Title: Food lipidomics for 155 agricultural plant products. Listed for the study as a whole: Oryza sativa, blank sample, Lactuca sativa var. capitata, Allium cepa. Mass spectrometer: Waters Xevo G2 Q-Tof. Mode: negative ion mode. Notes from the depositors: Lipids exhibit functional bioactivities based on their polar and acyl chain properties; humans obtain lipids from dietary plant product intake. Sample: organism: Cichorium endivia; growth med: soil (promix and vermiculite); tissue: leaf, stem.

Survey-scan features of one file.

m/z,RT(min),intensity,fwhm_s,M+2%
673.495,11.78,3.7e2,2,-
691.447,11.78,2.0e2,1,-
938.550,11.79,1.9e2,2,-
320.715,11.79,3.1e2,3,-
130.040,11.79,1.8e2,2,-
694.460,11.81,4.1e2,1,-
670.454,11.81,2.6e2,2,-
187.942,11.81,2.1e2,2,-
698.484,11.81,1.8e2,3,-
148.049,11.81,1.8e2,1,-
756.446,11.81,2.2e2,2,-
123.058,11.81,2.1e2,1,-
734.475,11.81,1.6e2,1,-
197.805,11.81,2.3e2,1,-
937.548,11.81,1.9e2,3,-
120.059,11.81,1.6e2,2,-
691.439,11.82,4.6e2,1,-
137.037,11.82,1.8e2,3,-
150.069,11.82,1.6e2,1,-
106.041,11.83,3.1e2,4,-
107.025,11.83,2.0e2,3,-
127.046,11.83,5.5e2,1,-
670.459,11.83,3.2e2,1,-
938.536,11.84,2.2e2,2,-
791.425,11.84,1.6e2,2,-
780.449,11.84,1.5e2,2,-
697.482,11.84,5.4e2,3,-
673.485,11.84,3.2e2,2,-
485.292,11.84,2.0e2,4,-
142.884,11.84,2.6e2,6,-
696.473,11.86,5.8e2,2,-
124.055,11.86,2.9e2,2,-
756.460,11.86,1.6e2,1,-
187.945,11.86,2.1e2,2,-
673.515,11.87,1.7e2,2,-
322.717,11.87,5.1e2,2,-
754.430,11.87,3.2e2,2,-
793.440,11.87,1.8e2,1,-
197.810,11.88,1.8e2,2,-
320.716,11.88,2.6e2,3,-
148.052,11.88,2.3e2,1,-
144.884,11.89,3.1e2,1,-
142.881,11.89,2.4e2,3,-
322.723,11.89,1.8e2,2,-
794.441,11.89,1.5e2,2,-
670.469,11.89,2.7e2,3,-
124.052,11.89,1.6e2,2,-
123.057,11.90,2.8e2,2,-
791.410,11.90,2.6e2,2,-
696.477,11.91,5.3e2,7,-
756.428,11.91,2.4e2,2,-
136.053,11.91,2.7e2,3,-
159.976,11.91,2.6e2,1,-
815.410,11.91,2.7e2,1,-
201.958,11.91,1.7e2,4,-
122.038,11.91,1.5e2,2,-
669.455,11.92,7.2e2,7,-
142.885,11.92,2.4e2,4,-
696.469,11.92,6.0e2,3,-
146.965,11.92,2.2e2,3,-
197.806,11.92,2.0e2,2,-
673.483,11.93,3.0e2,10,-
187.947,11.93,2.1e2,3,-
670.456,11.93,3.2e2,2,-
144.881,11.93,2.6e2,1,-
697.476,11.94,4.0e2,1,-
937.536,11.94,2.5e2,2,-
694.461,11.94,5.2e2,6,-
148.057,11.94,2.1e2,2,-
144.881,11.96,5.1e2,1,-
320.722,11.96,1.6e2,2,-
150.067,11.96,2.0e2,1,-
146.880,11.96,1.5e2,1,-
136.054,11.97,2.2e2,1,-
101.936,11.97,1.8e2,2,-
146.968,11.97,1.7e2,2,-
699.485,11.98,4.7e2,1,-
142.884,11.98,2.6e2,2,-
195.808,11.98,1.5e2,5,-
106.044,11.99,2.9e2,2,-
938.544,11.99,2.2e2,1,-
134.034,11.99,2.1e2,5,-
699.500,12.00,2.0e2,1,-
123.055,12.00,1.9e2,2,-
136.050,12.01,1.8e2,1,-
148.052,12.01,2.6e2,2,-
951.521,12.01,2.3e2,1,-
694.469,12.01,2.8e2,2,-
485.274,12.01,1.5e2,4,-
937.552,12.02,2.3e2,2,67
182.840,12.03,1.6e2,2,-
320.718,12.03,3.0e2,7,-
791.421,12.03,1.8e2,3,-
691.433,12.04,3.4e2,6,-
322.717,12.05,3.2e2,3,-
697.482,12.05,6.5e2,6,20
430.634,12.05,2.8e2,1,-
146.964,12.05,2.2e2,2,-
219.847,12.05,2.1e2,2,-
670.452,12.06,2.8e2,1,-
